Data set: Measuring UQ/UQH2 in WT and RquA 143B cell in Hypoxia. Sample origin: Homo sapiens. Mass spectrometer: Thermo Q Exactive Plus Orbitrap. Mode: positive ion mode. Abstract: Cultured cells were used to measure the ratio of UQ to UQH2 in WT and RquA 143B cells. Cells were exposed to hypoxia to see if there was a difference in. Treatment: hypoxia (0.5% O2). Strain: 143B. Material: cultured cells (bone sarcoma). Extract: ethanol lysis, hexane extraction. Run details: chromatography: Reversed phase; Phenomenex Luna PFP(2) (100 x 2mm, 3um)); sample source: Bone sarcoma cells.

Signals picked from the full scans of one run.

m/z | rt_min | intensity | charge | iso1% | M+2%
844.541 | 0.20 | 6.1e4 | - | - | -
863.653 | 0.20 | 4.2e4 | - | - | -
843.717 | 0.20 | 5.8e4 | - | - | -
885.539 | 0.20 | 3.6e4 | - | - | -
854.705 | 0.21 | 3.9e4 | - | - | -
747.888 | 0.21 | 3.7e4 | - | - | -
653.551 | 0.21 | 3.6e4 | - | - | -
760.957 | 0.21 | 7.3e4 | - | - | -
765.597 | 0.21 | 5.3e4 | - | - | -
734.300 | 0.21 | 4.8e4 | - | - | -
793.065 | 0.22 | 3.9e4 | - | - | -
876.551 | 0.22 | 3.6e4 | - | - | -
760.134 | 0.22 | 3.5e4 | - | - | -
778.570 | 0.22 | 5.9e4 | - | - | -
708.553 | 0.22 | 5.7e4 | - | - | -
746.325 | 0.22 | 1.0e5 | - | - | -
851.684 | 0.22 | 7.7e4 | - | - | -
760.056 | 0.22 | 5.1e4 | - | - | -
791.623 | 0.22 | 9.2e4 | - | - | -
717.555 | 0.22 | 8.6e4 | - | - | -
705.523 | 0.23 | 1.6e5 | - | - | -
807.596 | 0.23 | 8.0e4 | - | - | -
863.662 | 0.23 | 4.0e4 | - | - | -
606.545 | 0.24 | 6.9e4 | - | - | -
787.064 | 0.24 | 4.0e4 | - | - | -
846.653 | 0.24 | 5.6e4 | - | - | -
844.522 | 0.24 | 6.8e4 | - | - | -
632.632 | 0.24 | 5.6e4 | - | - | -
702.532 | 0.24 | 4.6e4 | - | - | -
851.676 | 0.25 | 8.0e4 | - | - | -
850.534 | 0.25 | 3.9e4 | - | - | -
791.569 | 0.25 | 9.0e4 | - | - | -
765.604 | 0.25 | 4.6e4 | - | - | -
633.635 | 0.25 | 4.2e4 | - | - | -
628.530 | 0.25 | 8.0e4 | - | - | -
606.551 | 0.25 | 7.4e4 | - | - | -
851.683 | 0.25 | 8.4e4 | - | - | -
861.492 | 0.25 | 8.4e4 | - | - | -
746.385 | 0.26 | 7.8e4 | - | - | -
805.556 | 0.26 | 5.5e4 | - | - | -
789.053 | 0.27 | 4.8e4 | - | - | -
629.546 | 0.27 | 4.3e4 | - | - | -
902.553 | 0.27 | 3.9e4 | - | - | -
847.526 | 0.27 | 4.2e4 | - | - | -
841.697 | 0.27 | 8.0e4 | - | - | -
782.057 | 0.27 | 4.3e4 | - | - | -
885.552 | 0.27 | 3.4e4 | - | - | -
868.673 | 0.28 | 4.4e4 | - | - | -
886.517 | 0.28 | 6.2e4 | - | - | -
845.537 | 0.28 | 4.4e4 | - | - | -
717.560 | 0.28 | 8.1e4 | - | - | -
690.536 | 0.28 | 8.8e4 | - | - | -
851.689 | 0.28 | 8.3e4 | - | - | -
807.600 | 0.28 | 7.5e4 | - | - | -
734.300 | 0.28 | 4.4e4 | - | - | -
629.545 | 0.28 | 5.3e4 | - | - | -
747.888 | 0.29 | 3.7e4 | - | - | -
767.056 | 0.29 | 3.7e4 | - | - | -
843.716 | 0.29 | 6.2e4 | - | - | -
728.536 | 0.29 | 4.9e4 | - | - | -
708.559 | 0.29 | 4.4e4 | - | - | -
791.623 | 0.29 | 7.4e4 | - | - | -
845.528 | 0.29 | 4.7e4 | - | - | -
789.055 | 0.29 | 3.5e4 | - | - | -
854.704 | 0.29 | 3.4e4 | - | - | -
920.715 | 0.29 | 3.4e4 | - | - | -
783.051 | 0.30 | 4.1e4 | - | - | -
765.606 | 0.30 | 4.8e4 | - | - | -
632.638 | 0.31 | 1.5e5 | 1 | 41 | 20
631.627 | 0.31 | 7.5e4 | - | - | -
681.498 | 0.31 | 5.9e4 | - | - | -
746.386 | 0.31 | 9.3e4 | - | - | -
876.546 | 0.31 | 5.2e4 | - | - | -
609.519 | 0.31 | 4.9e4 | - | - | -
880.592 | 0.31 | 3.5e4 | - | - | -
629.540 | 0.32 | 4.8e4 | - | - | -
805.554 | 0.32 | 6.3e4 | - | - | -
774.056 | 0.32 | 4.2e4 | - | - | -
637.500 | 0.32 | 4.2e4 | - | - | -
787.063 | 0.32 | 3.9e4 | - | - | -
844.537 | 0.32 | 8.9e4 | - | - | -
793.066 | 0.32 | 5.8e4 | - | - | -
783.046 | 0.32 | 4.7e4 | - | - | -
841.698 | 0.33 | 9.6e4 | - | - | -
741.546 | 0.33 | 5.3e4 | - | - | -
894.690 | 0.33 | 4.0e4 | - | - | -
760.815 | 0.33 | 1.2e5 | 1 | 60 | -
866.675 | 0.33 | 1.1e5 | - | - | -
807.583 | 0.33 | 1.1e5 | - | - | -
862.653 | 0.33 | 1.0e5 | - | - | -
886.531 | 0.33 | 6.5e4 | - | - | -
708.550 | 0.33 | 6.0e4 | - | - | -
728.542 | 0.33 | 5.9e4 | - | - | -
850.536 | 0.33 | 5.1e4 | - | - | -
747.887 | 0.33 | 4.7e4 | - | - | -
702.532 | 0.33 | 4.1e4 | - | - | -
791.621 | 0.33 | 9.6e4 | - | - | -
765.592 | 0.33 | 5.7e4 | - | - | -
888.552 | 0.33 | 6.3e4 | - | - | -
684.206 | 0.33 | 4.7e4 | - | - | -
755.548 | 0.33 | 1.0e5 | - | - | -
846.512 | 0.33 | 8.6e4 | - | - | -
845.533 | 0.33 | 4.9e4 | - | - | -
902.555 | 0.34 | 4.5e4 | - | - | -
870.549 | 0.34 | 3.4e4 | - | - | -
746.325 | 0.34 | 1.2e5 | 1 | 41 | -
862.634 | 0.34 | 7.1e4 | - | - | -
734.300 | 0.34 | 5.1e4 | - | - | -
826.678 | 0.34 | 1.2e5 | - | - | -
844.523 | 0.34 | 8.4e4 | - | - | -
804.553 | 0.34 | 5.3e4 | - | - | -
714.537 | 0.34 | 3.8e4 | - | - | -
852.532 | 0.34 | 3.4e4 | - | - | -
871.695 | 0.35 | 9.4e4 | - | - | -
795.065 | 0.35 | 5.4e4 | - | - | -
791.571 | 0.35 | 9.6e4 | - | - | -
717.573 | 0.35 | 8.9e4 | - | - | -
802.066 | 0.35 | 5.9e4 | - | - | -
888.554 | 0.36 | 7.2e4 | - | - | -
775.039 | 0.36 | 5.2e4 | - | - | -
854.706 | 0.36 | 4.0e4 | - | - | -
787.068 | 0.36 | 3.4e4 | - | - | -
862.634 | 0.36 | 8.4e4 | - | - | -
702.528 | 0.36 | 4.2e4 | - | - | -
901.520 | 0.36 | 3.9e4 | - | - | -
851.509 | 0.36 | 3.6e4 | - | - | -
747.328 | 0.37 | 5.3e4 | - | - | -
863.658 | 0.37 | 4.9e4 | - | - | -
681.505 | 0.37 | 3.7e4 | - | - | -
801.056 | 0.37 | 7.9e4 | - | - | -
702.534 | 0.37 | 4.4e4 | - | - | -
866.672 | 0.37 | 1.0e5 | - | - | -
788.035 | 0.37 | 1.0e5 | - | - | -
768.045 | 0.37 | 5.2e4 | - | - | -
847.524 | 0.37 | 4.9e4 | - | - | -
717.568 | 0.37 | 7.5e4 | - | - | -
902.557 | 0.37 | 5.4e4 | - | - | -
796.067 | 0.37 | 5.3e4 | - | - | -
880.588 | 0.37 | 5.0e4 | - | - | -
793.062 | 0.37 | 4.8e4 | - | - | -
783.046 | 0.38 | 3.9e4 | - | - | -
844.535 | 0.38 | 8.7e4 | - | - | -
765.597 | 0.38 | 5.3e4 | - | - | -
804.542 | 0.38 | 4.2e4 | - | - | -
847.665 | 0.38 | 4.0e4 | - | - | -
870.550 | 0.39 | 4.2e4 | - | - | -
902.553 | 0.39 | 4.0e4 | - | - | -
794.059 | 0.39 | 7.6e4 | - | - | -
802.071 | 0.39 | 4.4e4 | - | - | -
788.041 | 0.39 | 1.1e5 | - | - | -
720.854 | 0.39 | 3.5e4 | - | - | -
850.533 | 0.39 | 5.3e4 | - | - | -
846.661 | 0.39 | 5.0e4 | - | - | -
841.689 | 0.40 | 9.0e4 | - | - | -
717.557 | 0.40 | 8.1e4 | - | - | -
885.540 | 0.40 | 4.5e4 | - | - | -
892.672 | 0.40 | 3.8e4 | - | - | -
905.595 | 0.40 | 6.1e4 | - | - | -
665.456 | 0.40 | 3.7e4 | - | - | -
746.386 | 0.41 | 9.0e4 | - | - | -
796.068 | 0.41 | 4.6e4 | - | - | -
846.512 | 0.41 | 1.1e5 | - | - | -
760.056 | 0.41 | 6.4e4 | - | - | -
850.515 | 0.41 | 5.0e4 | - | - | -
653.550 | 0.41 | 5.0e4 | - | - | -
765.603 | 0.41 | 4.9e4 | - | - | -
844.524 | 0.41 | 8.7e4 | 1 | 69 | -
862.513 | 0.41 | 8.5e4 | - | - | -
841.704 | 0.41 | 7.6e4 | - | - | -
846.653 | 0.41 | 5.9e4 | - | - | -
741.547 | 0.41 | 4.5e4 | - | - | -
802.068 | 0.41 | 4.4e4 | - | - | -
774.061 | 0.41 | 4.1e4 | - | - | -
788.039 | 0.41 | 1.2e5 | - | - | -
779.555 | 0.41 | 1.1e5 | - | - | -
846.524 | 0.41 | 1.1e5 | 1 | 48 | -
781.051 | 0.41 | 1.0e5 | - | - | -
862.637 | 0.41 | 6.9e4 | - | - | -
876.548 | 0.41 | 6.1e4 | - | - | -
775.034 | 0.41 | 4.2e4 | - | - | -
888.551 | 0.42 | 7.4e4 | - | - | -
847.517 | 0.42 | 6.0e4 | - | - | -
807.587 | 0.42 | 8.5e4 | - | - | -
886.513 | 0.42 | 8.2e4 | - | - | -
616.636 | 0.42 | 6.4e4 | - | - | -
795.065 | 0.42 | 5.6e4 | - | - | -
848.512 | 0.42 | 5.1e4 | - | - | -
786.485 | 0.43 | 1.3e5 | - | - | -
844.541 | 0.43 | 7.8e4 | - | - | -
783.048 | 0.43 | 5.7e4 | - | - | -
863.517 | 0.43 | 5.5e4 | - | - | -
628.536 | 0.43 | 1.1e5 | 1 | 43 | -
802.061 | 0.43 | 6.6e4 | - | - | -
787.062 | 0.43 | 4.6e4 | - | - | -
864.504 | 0.43 | 3.9e4 | - | - | -
805.558 | 0.43 | 5.2e4 | - | - | -
815.084 | 0.43 | 3.9e4 | - | - | -
887.556 | 0.43 | 1.4e5 | - | - | -
741.543 | 0.43 | 4.5e4 | - | - | -
720.854 | 0.43 | 4.3e4 | - | - | -
902.557 | 0.44 | 3.8e4 | - | - | -
788.050 | 0.44 | 1.1e5 | - | - | -
804.553 | 0.44 | 5.9e4 | - | - | -
717.558 | 0.44 | 7.5e4 | - | - | -
886.526 | 0.45 | 7.0e4 | - | - | -
765.590 | 0.45 | 6.1e4 | - | - | -
734.299 | 0.45 | 5.3e4 | - | - | -
609.517 | 0.45 | 4.2e4 | - | - | -
747.328 | 0.45 | 5.9e4 | - | - | -
805.554 | 0.45 | 5.5e4 | - | - | -
863.509 | 0.45 | 5.4e4 | - | - | -
846.656 | 0.45 | 8.0e4 | - | - | -
827.688 | 0.46 | 1.7e5 | - | - | -
851.680 | 0.46 | 1.5e5 | - | - | -
761.215 | 0.46 | 1.0e5 | - | - | -
765.602 | 0.46 | 8.1e4 | - | - | -
892.678 | 0.46 | 7.2e4 | - | - | -
894.687 | 0.46 | 7.1e4 | - | - | -
869.686 | 0.46 | 5.1e4 | - | - | -
862.654 | 0.47 | 1.6e5 | - | - | -
702.534 | 0.47 | 5.8e4 | - | - | -
642.656 | 0.47 | 3.4e4 | - | - | -
632.637 | 0.47 | 1.5e5 | 1 | 39 | 26
863.688 | 0.47 | 1.5e5 | - | - | -
791.623 | 0.47 | 1.2e5 | - | - | -
849.654 | 0.47 | 1.2e5 | - | - | -
631.624 | 0.47 | 6.5e4 | - | - | -
628.624 | 0.47 | 4.3e4 | - | - | -
761.876 | 0.47 | 1.7e5 | - | - | -
723.604 | 0.47 | 1.6e5 | - | - | -
746.887 | 0.47 | 1.5e5 | 1 | 55 | -
636.495 | 0.47 | 1.4e5 | 1 | 45 | -
690.538 | 0.47 | 1.2e5 | - | - | -
846.652 | 0.47 | 9.7e4 | - | - | -
843.693 | 0.47 | 8.9e4 | - | - | -
610.594 | 0.47 | 1.5e5 | 1 | 35 | -
616.636 | 0.47 | 1.1e5 | - | - | -
600.607 | 0.47 | 8.6e4 | - | - | -
920.710 | 0.47 | 6.2e4 | - | - | -
871.692 | 0.47 | 1.6e5 | 1 | 37 | -
760.956 | 0.47 | 1.5e5 | - | - | -
807.594 | 0.47 | 1.0e5 | - | - | -
896.707 | 0.47 | 9.5e4 | - | - | -
652.539 | 0.47 | 8.4e4 | - | - | -
804.673 | 0.47 | 7.7e4 | - | - | -
854.696 | 0.47 | 7.2e4 | - | - | -
734.299 | 0.47 | 5.9e4 | - | - | -
893.674 | 0.47 | 5.3e4 | - | - | -
662.517 | 0.47 | 4.4e4 | - | - | -
853.681 | 0.48 | 1.3e5 | - | - | -
841.680 | 0.48 | 1.1e5 | - | - | -
701.527 | 0.48 | 1.1e5 | - | - | -
753.554 | 0.48 | 1.7e5 | - | - | -
608.382 | 0.48 | 1.2e5 | 1 | 41 | -
652.414 | 0.48 | 8.4e4 | - | - | -
681.503 | 0.48 | 3.9e4 | - | - | -
728.546 | 0.48 | 7.5e4 | - | - | -
746.384 | 0.48 | 6.6e4 | - | - | -
890.686 | 0.48 | 3.7e4 | - | - | -
804.550 | 0.49 | 7.0e4 | 1 | 70 | -
815.079 | 0.49 | 4.3e4 | - | - | -
741.551 | 0.49 | 3.7e4 | - | - | -
801.053 | 0.49 | 7.5e4 | - | - | -
886.525 | 0.49 | 7.0e4 | - | - | -
844.538 | 0.49 | 5.1e4 | - | - | -
794.061 | 0.49 | 5.4e4 | - | - | -
833.589 | 0.50 | 3.5e4 | - | - | -
862.508 | 0.50 | 8.1e4 | - | - | -
846.517 | 0.50 | 6.7e4 | - | - | -
789.049 | 0.51 | 4.9e4 | - | - | -
681.494 | 0.51 | 4.2e4 | - | - | -
805.551 | 0.51 | 3.8e4 | - | - | -
680.501 | 0.51 | 1.0e5 | - | - | -
841.703 | 0.51 | 8.2e4 | - | - | -
846.508 | 0.51 | 6.8e4 | 1 | 58 | -
782.062 | 0.51 | 3.7e4 | - | - | -
854.705 | 0.51 | 3.4e4 | - | - | -
604.537 | 0.51 | 6.7e4 | - | - | -
850.496 | 0.51 | 5.1e4 | - | - | -
765.595 | 0.51 | 4.6e4 | - | - | -
889.534 | 0.51 | 3.9e4 | - | - | -
795.062 | 0.51 | 4.4e4 | - | - | -
702.533 | 0.51 | 3.5e4 | - | - | -
796.064 | 0.52 | 4.7e4 | - | - | -
734.300 | 0.52 | 4.6e4 | - | - | -
807.587 | 0.52 | 7.3e4 | - | - | -
863.498 | 0.52 | 6.5e4 | 1 | 76 | -
876.541 | 0.52 | 4.2e4 | - | - | -
629.545 | 0.52 | 6.3e4 | - | - | -
850.506 | 0.53 | 4.8e4 | - | - | -
741.541 | 0.53 | 3.8e4 | - | - | -
848.500 | 0.53 | 3.7e4 | - | - | -
786.299 | 0.53 | 8.6e4 | - | - | -
791.624 | 0.53 | 8.3e4 | - | - | -
760.957 | 0.53 | 7.3e4 | - | - | -
786.483 | 0.53 | 1.2e5 | - | - | -
851.675 | 0.53 | 1.0e5 | - | - | -
746.326 | 0.53 | 8.5e4 | - | - | -
843.716 | 0.53 | 5.9e4 | - | - | -
601.516 | 0.53 | 5.0e4 | 1 | 44 | -
863.662 | 0.54 | 3.6e4 | - | - | -
615.624 | 0.54 | 8.2e4 | - | - | -
761.215 | 0.54 | 6.0e4 | - | - | -
861.513 | 0.54 | 5.0e4 | - | - | -
841.712 | 0.54 | 6.8e4 | - | - | -
717.558 | 0.54 | 5.1e4 | - | - | -
852.486 | 0.55 | 9.0e4 | - | - | -
843.739 | 0.55 | 5.5e4 | - | - | -
850.485 | 0.56 | 1.2e5 | - | - | -
852.474 | 0.56 | 9.8e4 | 1 | 64 | -
905.600 | 0.56 | 9.4e4 | - | - | -
855.486 | 0.56 | 3.4e4 | - | - | -
888.554 | 0.56 | 9.9e4 | - | - | -
880.596 | 0.56 | 3.9e4 | - | - | -
604.526 | 0.56 | 8.3e4 | - | - | -
846.507 | 0.56 | 6.7e4 | - | - | -
818.718 | 0.56 | 3.7e4 | - | - | -
626.524 | 0.56 | 3.6e4 | - | - | -
903.568 | 0.56 | 3.5e4 | - | - | -
887.562 | 0.57 | 1.6e5 | - | - | -
909.552 | 0.57 | 5.8e4 | - | - | -
885.547 | 0.57 | 5.1e4 | - | - | -
851.687 | 0.57 | 4.4e4 | - | - | -
879.515 | 0.57 | 3.8e4 | - | - | -
865.522 | 0.57 | 3.5e4 | - | - | -
601.522 | 0.57 | 9.5e4 | 1 | 38 | -
647.458 | 0.57 | 9.0e4 | 1 | 38 | -
606.545 | 0.57 | 6.9e4 | - | - | -
902.554 | 0.57 | 5.2e4 | - | - | -
941.491 | 0.57 | 3.9e4 | - | - | -
802.065 | 0.58 | 5.5e4 | - | - | -
943.489 | 0.58 | 4.5e4 | - | - | -
847.527 | 0.58 | 4.1e4 | - | - | -
888.543 | 0.58 | 1.1e5 | - | - | -
830.571 | 0.58 | 5.8e4 | - | - | -
807.583 | 0.58 | 5.3e4 | - | - | -
791.569 | 0.59 | 1.1e5 | - | - | -
782.057 | 0.59 | 5.8e4 | - | - | -
828.554 | 0.59 | 4.5e4 | - | - | -
854.500 | 0.59 | 4.3e4 | 1 | 74 | -
918.533 | 0.59 | 3.6e4 | - | - | -
944.500 | 0.59 | 3.4e4 | - | - | -
850.521 | 0.59 | 8.4e4 | - | - | -
849.517 | 0.59 | 6.7e4 | - | - | -
886.519 | 0.59 | 6.4e4 | - | - | -
878.529 | 0.59 | 3.6e4 | - | - | -
862.494 | 0.59 | 1.4e5 | - | - | -
848.498 | 0.59 | 7.0e4 | - | - | -
876.547 | 0.59 | 6.0e4 | 1 | 64 | -
906.587 | 0.59 | 3.7e4 | - | - | -
866.520 | 0.59 | 3.4e4 | - | - | -
684.206 | 0.59 | 3.5e4 | - | - | -
863.500 | 0.60 | 1.5e5 | - | - | -
782.052 | 0.60 | 7.3e4 | - | - | -
796.064 | 0.60 | 6.6e4 | - | - | -
854.487 | 0.60 | 4.2e4 | 1 | 67 | -
829.564 | 0.60 | 4.1e4 | - | - | -
802.060 | 0.60 | 7.1e4 | - | - | -
776.060 | 0.60 | 3.4e4 | - | - | -
769.053 | 0.60 | 3.4e4 | - | - | -
851.517 | 0.61 | 4.7e4 | - | - | -
741.547 | 0.61 | 3.7e4 | - | - | -
864.491 | 0.61 | 1.0e5 | - | - | -
842.675 | 0.61 | 7.2e4 | - | - | -
851.686 | 0.61 | 4.7e4 | - | - | -
767.055 | 0.61 | 3.5e4 | - | - | -
889.524 | 0.61 | 8.0e4 | - | - | -
890.515 | 0.61 | 5.0e4 | - | - | -
783.056 | 0.61 | 5.1e4 | - | - | -
789.037 | 0.61 | 9.9e4 | - | - | -
872.537 | 0.61 | 3.8e4 | - | - | -
856.572 | 0.62 | 5.0e4 | - | - | -
843.719 | 0.62 | 4.3e4 | - | - | -
865.665 | 0.62 | 6.7e4 | - | - | -
876.544 | 0.62 | 5.4e4 | - | - | -
848.652 | 0.63 | 7.6e4 | - | - | -
795.064 | 0.63 | 6.2e4 | - | - | -
783.046 | 0.63 | 4.7e4 | - | - | -
760.812 | 0.63 | 9.8e4 | - | - | -
842.683 | 0.63 | 7.7e4 | - | - | -
717.559 | 0.63 | 4.5e4 | - | - | -
765.579 | 0.63 | 4.7e4 | - | - | -
790.051 | 0.63 | 4.2e4 | - | - | -
815.065 | 0.63 | 3.5e4 | - | - | -
768.045 | 0.63 | 3.7e4 | - | - | -
807.086 | 0.63 | 3.5e4 | - | - | -
789.029 | 0.64 | 7.2e4 | - | - | -
728.548 | 0.64 | 4.9e4 | - | - | -
803.056 | 0.64 | 4.6e4 | - | - | -
776.644 | 0.64 | 1.2e5 | - | - | -
788.052 | 0.64 | 8.0e4 | - | - | -
848.501 | 0.64 | 5.2e4 | - | - | -
761.215 | 0.64 | 5.1e4 | - | - | -
786.297 | 0.64 | 7.2e4 | - | - | -
850.515 | 0.64 | 6.8e4 | - | - | -
846.654 | 0.64 | 4.3e4 | - | - | -
807.582 | 0.64 | 8.1e4 | - | - | -
889.533 | 0.64 | 5.3e4 | - | - | -
849.657 | 0.64 | 5.3e4 | - | - | -
606.555 | 0.65 | 5.5e4 | - | - | -
